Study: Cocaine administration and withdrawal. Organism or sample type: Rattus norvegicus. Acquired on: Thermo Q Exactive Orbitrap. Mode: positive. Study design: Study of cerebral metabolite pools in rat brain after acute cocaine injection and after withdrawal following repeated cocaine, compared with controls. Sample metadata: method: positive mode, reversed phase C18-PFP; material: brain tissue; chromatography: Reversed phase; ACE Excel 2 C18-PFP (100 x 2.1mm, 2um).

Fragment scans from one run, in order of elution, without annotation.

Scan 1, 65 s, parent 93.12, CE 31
{57.16, 114} | {75.03, 999}

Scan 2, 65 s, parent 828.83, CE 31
{288.74, 197} | {324.97, 999} | {339.00, 352} | {374.17, 114} | {464.34, 123} | {486.74, 767} | {544.90, 110} | {578.01, 101} | {648.76, 587} | {763.45, 83} | {773.48, 252} | {809.54, 215} | {810.59, 796} | {811.37, 61}

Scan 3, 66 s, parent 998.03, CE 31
{288.94, 31} | {324.32, 48} | {324.94, 604} | {450.86, 20} | {485.79, 122} | {486.66, 999} | {504.78, 35} | {647.99, 86} | {648.83, 514} | {666.24, 30} | {666.96, 87} | {810.05, 24} | {810.79, 129} | {828.83, 51}

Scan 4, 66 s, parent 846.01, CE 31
{451.96, 160} | {666.57, 367} | {748.30, 999} | {810.81, 812} | {828.20, 723} | {828.81, 647}

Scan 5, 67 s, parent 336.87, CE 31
{169.20, 999}

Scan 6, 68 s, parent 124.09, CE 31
{83.12, 10} | {95.16, 22} | {106.07, 8} | {124.06, 999}

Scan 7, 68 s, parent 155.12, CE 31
{107.08, 85} | {108.15, 290} | {109.17, 300} | {136.21, 84} | {137.09, 999} | {138.07, 988}

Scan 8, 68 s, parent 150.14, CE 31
{104.14, 303} | {133.04, 999} | {134.14, 22}

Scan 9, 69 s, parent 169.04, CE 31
{126.04, 62} | {141.02, 999} | {142.14, 54} | {150.39, 28} | {151.22, 72} | {152.08, 333} | {153.10, 24} | {169.09, 37}

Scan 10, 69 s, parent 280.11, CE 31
{262.17, 999}

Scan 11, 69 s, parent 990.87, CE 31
{486.90, 285} | {503.50, 105} | {662.63, 682} | {809.88, 306} | {810.77, 242} | {829.29, 609} | {831.26, 284} | {836.68, 999} | {962.81, 911} | {972.50, 967}

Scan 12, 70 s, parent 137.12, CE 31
{65.16, 49} | {72.90, 58} | {81.19, 242} | {90.07, 125} | {90.96, 49} | {94.56, 31} | {95.17, 167} | {100.15, 42} | {101.07, 43} | {108.10, 36} | {110.13, 31} | {118.99, 544} | {119.96, 46} | {137.09, 999}

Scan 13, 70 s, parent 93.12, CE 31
{57.06, 121} | {75.06, 999}

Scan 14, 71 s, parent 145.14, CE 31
{85.14, 999} | {86.12, 63} | {99.14, 36} | {103.21, 45} | {127.06, 496}

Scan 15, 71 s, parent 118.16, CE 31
{72.12, 999}

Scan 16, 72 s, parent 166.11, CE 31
{120.10, 91} | {123.10, 47} | {124.17, 29} | {133.06, 28} | {138.10, 60} | {147.00, 36} | {148.91, 999}

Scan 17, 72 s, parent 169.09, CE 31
{107.15, 66} | {109.18, 63} | {122.12, 37} | {123.15, 199} | {124.18, 97} | {125.23, 25} | {126.12, 31} | {137.04, 94} | {140.10, 75} | {141.10, 714} | {142.05, 23} | {150.21, 149} | {151.08, 999} | {152.05, 122}

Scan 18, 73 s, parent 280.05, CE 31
{221.22, 39} | {262.16, 999}

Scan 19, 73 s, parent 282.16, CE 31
{150.07, 999} | {263.12, 71}

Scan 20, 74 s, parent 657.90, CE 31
{340.12, 384} | {358.92, 645} | {444.22, 185} | {445.30, 214} | {453.41, 370} | {540.08, 268} | {543.25, 177} | {575.31, 999} | {575.93, 409} | {585.55, 319} | {596.31, 263} | {608.24, 962} | {639.08, 344} | {640.39, 380}

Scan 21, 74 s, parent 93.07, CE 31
{57.08, 119} | {75.07, 999}

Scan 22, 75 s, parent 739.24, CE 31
{349.21, 85} | {448.34, 144} | {507.10, 93} | {529.42, 74} | {576.41, 999} | {586.55, 190} | {591.57, 186} | {609.36, 129} | {637.90, 87} | {647.96, 188} | {654.29, 182} | {655.35, 81} | {656.34, 202} | {685.50, 224}

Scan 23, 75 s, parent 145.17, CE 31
{85.07, 999} | {86.11, 58} | {99.09, 29} | {103.17, 47} | {127.06, 428}

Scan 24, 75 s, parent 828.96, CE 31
{324.78, 192} | {381.38, 27} | {486.66, 574} | {522.12, 24} | {576.08, 42} | {585.30, 25} | {587.96, 29} | {648.57, 999} | {657.77, 64} | {729.62, 60} | {738.42, 76} | {774.46, 34} | {810.82, 351} | {822.74, 27}

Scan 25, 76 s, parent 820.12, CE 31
{305.57, 302} | {407.31, 210} | {409.94, 242} | {494.40, 434} | {596.07, 435} | {648.45, 999} | {657.51, 545} | {728.93, 237} | {738.38, 429} | {739.52, 364} | {765.21, 232} | {775.01, 222} | {779.93, 501} | {809.95, 669}

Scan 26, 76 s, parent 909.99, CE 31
{430.92, 148} | {462.21, 49} | {486.52, 143} | {506.98, 109} | {539.12, 111} | {543.54, 194} | {556.35, 128} | {581.14, 999} | {587.18, 90} | {674.02, 100} | {731.87, 106} | {809.54, 68} | {823.27, 908} | {829.29, 306}

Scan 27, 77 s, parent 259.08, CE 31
{110.08, 260} | {127.07, 999} | {130.14, 247} | {169.14, 35} | {205.06, 34} | {223.09, 35} | {241.08, 49} | {242.13, 84}

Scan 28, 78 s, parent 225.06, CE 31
{208.07, 999}

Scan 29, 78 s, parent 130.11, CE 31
{84.05, 999}

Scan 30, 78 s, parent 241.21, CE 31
{84.09, 207} | {98.08, 35} | {126.13, 25} | {128.12, 307} | {129.21, 25} | {144.21, 155} | {158.19, 24} | {168.18, 39} | {196.11, 999} | {197.12, 108} | {213.10, 65} | {223.13, 34} | {224.05, 50} | {241.22, 51}

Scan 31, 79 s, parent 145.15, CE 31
{85.14, 999} | {86.12, 65} | {99.18, 35} | {103.09, 51} | {127.07, 475}

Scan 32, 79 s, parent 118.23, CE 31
{72.12, 999} | {100.08, 47}

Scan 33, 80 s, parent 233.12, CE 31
{86.09, 101} | {104.09, 999} | {170.12, 78} | {187.08, 45} | {197.20, 33} | {215.32, 99} | {216.11, 853}

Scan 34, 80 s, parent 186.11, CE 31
{140.17, 156} | {168.11, 45} | {169.19, 999}

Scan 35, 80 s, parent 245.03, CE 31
{113.08, 999}

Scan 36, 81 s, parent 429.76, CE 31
{162.12, 301} | {169.15, 128} | {186.09, 842} | {294.03, 386} | {341.09, 999} | {342.04, 141} | {353.16, 270} | {356.63, 102} | {359.12, 92} | {370.18, 137} | {371.24, 249} | {388.15, 205} | {412.17, 231} | {413.21, 190}

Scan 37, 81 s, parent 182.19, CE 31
{136.10, 258} | {165.01, 999} | {166.15, 29}

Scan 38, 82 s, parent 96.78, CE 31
{55.15, 608} | {68.05, 71} | {69.10, 999} | {79.27, 437}

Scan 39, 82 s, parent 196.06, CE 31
{163.97, 64} | {178.03, 999} | {179.05, 58} | {196.08, 263}

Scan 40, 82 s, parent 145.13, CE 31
{85.12, 999} | {86.10, 55} | {103.16, 46} | {127.07, 400}

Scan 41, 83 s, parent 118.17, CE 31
{72.11, 999} | {76.13, 22} | {100.07, 459}

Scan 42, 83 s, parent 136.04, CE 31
{89.20, 36} | {107.10, 43} | {118.98, 999}

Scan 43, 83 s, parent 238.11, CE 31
{178.19, 49} | {192.14, 92} | {194.07, 280} | {195.09, 27} | {202.10, 23} | {220.10, 999} | {221.13, 102}

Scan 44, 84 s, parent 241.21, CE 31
{84.10, 197} | {98.18, 31} | {128.11, 289} | {129.11, 22} | {144.12, 155} | {168.13, 35} | {196.11, 999} | {197.11, 104} | {213.19, 65} | {222.09, 177} | {223.15, 47} | {241.21, 55}

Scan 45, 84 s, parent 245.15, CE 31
{113.14, 61} | {115.08, 341} | {127.05, 61} | {139.18, 72} | {157.11, 970} | {158.10, 251} | {172.18, 105} | {175.09, 999} | {176.18, 67} | {203.11, 87} | {214.05, 873} | {215.18, 87} | {227.11, 80} | {228.13, 22}

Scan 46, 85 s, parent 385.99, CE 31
{134.06, 49} | {231.99, 22} | {250.04, 999}

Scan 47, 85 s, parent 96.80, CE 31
{55.04, 299} | {67.09, 48} | {68.00, 46} | {69.05, 999} | {79.11, 591} | {97.05, 28}

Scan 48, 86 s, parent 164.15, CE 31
{89.11, 220} | {107.04, 654} | {108.15, 74} | {117.31, 84} | {118.00, 237} | {131.93, 999} | {133.29, 76} | {133.99, 577} | {135.09, 74} | {137.17, 189} | {145.06, 144} | {146.07, 207} | {147.16, 160} | {164.15, 101}

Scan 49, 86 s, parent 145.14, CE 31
{85.16, 999} | {86.08, 43} | {103.09, 30} | {127.07, 286}

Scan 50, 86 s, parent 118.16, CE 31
{72.11, 999}

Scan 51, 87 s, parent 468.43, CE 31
{213.10, 84} | {317.89, 281} | {364.61, 134} | {373.24, 580} | {373.99, 253} | {382.38, 877} | {408.35, 165} | {416.92, 599} | {422.09, 167} | {429.02, 172} | {430.90, 999} | {439.13, 93} | {440.05, 97} | {459.51, 642}

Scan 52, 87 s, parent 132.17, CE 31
{86.13, 999}

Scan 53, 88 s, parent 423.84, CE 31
{236.21, 85} | {245.06, 131} | {321.46, 67} | {325.19, 50} | {338.40, 172} | {339.24, 334} | {340.33, 96} | {342.91, 57} | {369.16, 50} | {387.29, 205} | {405.33, 602} | {406.25, 554} | {406.97, 999} | {414.00, 46}

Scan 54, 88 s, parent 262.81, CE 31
{86.20, 61} | {131.06, 66} | {132.09, 999} | {173.06, 267} | {187.00, 211} | {203.08, 168} | {205.15, 108} | {217.08, 112} | {230.86, 546} | {235.24, 59} | {243.94, 121} | {245.11, 290} | {248.72, 109} | {254.38, 61}

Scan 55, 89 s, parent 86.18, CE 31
{69.17, 999}

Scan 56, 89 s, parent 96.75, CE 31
{55.02, 475} | {69.20, 999}

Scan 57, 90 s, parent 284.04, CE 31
{152.18, 999}

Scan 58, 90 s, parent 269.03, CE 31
{137.06, 999}

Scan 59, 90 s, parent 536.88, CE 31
{268.95, 999} | {401.02, 31} | {404.65, 23}

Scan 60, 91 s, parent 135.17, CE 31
{89.26, 999}

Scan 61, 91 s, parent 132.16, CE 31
{86.13, 999}

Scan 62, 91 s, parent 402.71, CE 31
{209.02, 102} | {257.26, 283} | {270.49, 236} | {271.14, 999} | {314.20, 313} | {316.32, 173} | {329.11, 262} | {341.17, 135} | {356.74, 113} | {358.11, 192} | {374.16, 190} | {384.12, 166} | {385.15, 247} | {386.18, 130}

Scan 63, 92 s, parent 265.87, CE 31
{131.12, 125} | {150.13, 172} | {176.14, 114} | {180.24, 199} | {190.33, 128} | {191.11, 999} | {192.06, 182} | {219.08, 225} | {220.08, 123} | {234.11, 283} | {237.10, 131} | {247.17, 248} | {248.15, 124} | {251.00, 460}

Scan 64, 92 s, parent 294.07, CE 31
{276.18, 999}

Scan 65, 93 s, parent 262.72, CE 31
{85.23, 372} | {119.22, 203} | {131.14, 989} | {145.23, 484} | {173.06, 526} | {186.93, 558} | {189.09, 243} | {205.28, 190} | {216.09, 213} | {231.03, 999} | {235.15, 272} | {244.14, 379} | {245.15, 535} | {254.69, 173}

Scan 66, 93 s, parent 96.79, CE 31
{55.02, 337} | {55.87, 208} | {69.19, 676} | {79.31, 999} | {81.28, 381}

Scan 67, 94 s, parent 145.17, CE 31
{85.13, 999} | {86.17, 63} | {99.08, 37} | {103.11, 53} | {127.06, 549}

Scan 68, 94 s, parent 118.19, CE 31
{72.12, 999}

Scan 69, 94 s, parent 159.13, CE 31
{99.15, 999} | {100.11, 618} | {117.12, 88} | {141.11, 212}

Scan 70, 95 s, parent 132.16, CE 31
{86.15, 999}

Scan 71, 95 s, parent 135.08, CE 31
{89.14, 999}

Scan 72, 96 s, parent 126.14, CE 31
{109.10, 999}

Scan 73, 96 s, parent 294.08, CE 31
{276.14, 999}

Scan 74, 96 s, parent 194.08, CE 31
{152.10, 999}

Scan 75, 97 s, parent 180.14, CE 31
{110.16, 209} | {133.08, 348} | {134.12, 320} | {135.18, 372} | {137.08, 999} | {138.24, 273} | {152.13, 66} | {153.06, 51} | {161.15, 56} | {162.15, 499} | {163.11, 476} | {164.45, 45} | {165.18, 89} | {180.10, 547}

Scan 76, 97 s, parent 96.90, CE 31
{55.08, 469} | {56.13, 99} | {67.24, 192} | {68.09, 193} | {69.17, 999} | {79.09, 619} | {97.17, 115}

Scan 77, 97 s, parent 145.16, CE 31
{85.14, 999} | {86.11, 65} | {99.12, 30} | {103.07, 44} | {127.06, 445}

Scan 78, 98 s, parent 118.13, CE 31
{72.14, 999}

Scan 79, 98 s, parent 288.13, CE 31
{270.16, 999}

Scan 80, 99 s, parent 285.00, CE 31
{153.05, 999}

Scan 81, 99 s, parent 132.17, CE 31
{86.11, 999}

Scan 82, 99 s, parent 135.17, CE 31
{89.15, 999}

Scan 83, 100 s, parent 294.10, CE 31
{210.22, 77} | {276.12, 999}

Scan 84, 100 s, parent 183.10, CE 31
{126.06, 44} | {134.17, 32} | {135.17, 60} | {136.18, 29} | {152.09, 20} | {155.10, 999} | {156.19, 56} | {164.07, 23} | {165.05, 40} | {166.00, 20} | {183.16, 24}

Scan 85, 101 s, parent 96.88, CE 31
{55.20, 137} | {67.09, 29} | {69.16, 999} | {70.12, 28} | {79.09, 306}

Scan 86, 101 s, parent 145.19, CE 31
{85.15, 999} | {86.12, 63} | {98.12, 21} | {99.17, 34} | {103.20, 35} | {127.07, 476}

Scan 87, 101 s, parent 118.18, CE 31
{72.14, 999}

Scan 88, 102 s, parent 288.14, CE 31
{270.09, 999}

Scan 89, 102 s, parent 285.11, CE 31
{153.01, 999}

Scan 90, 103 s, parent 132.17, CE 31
{86.15, 999}

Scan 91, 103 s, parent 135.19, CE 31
{89.15, 999}
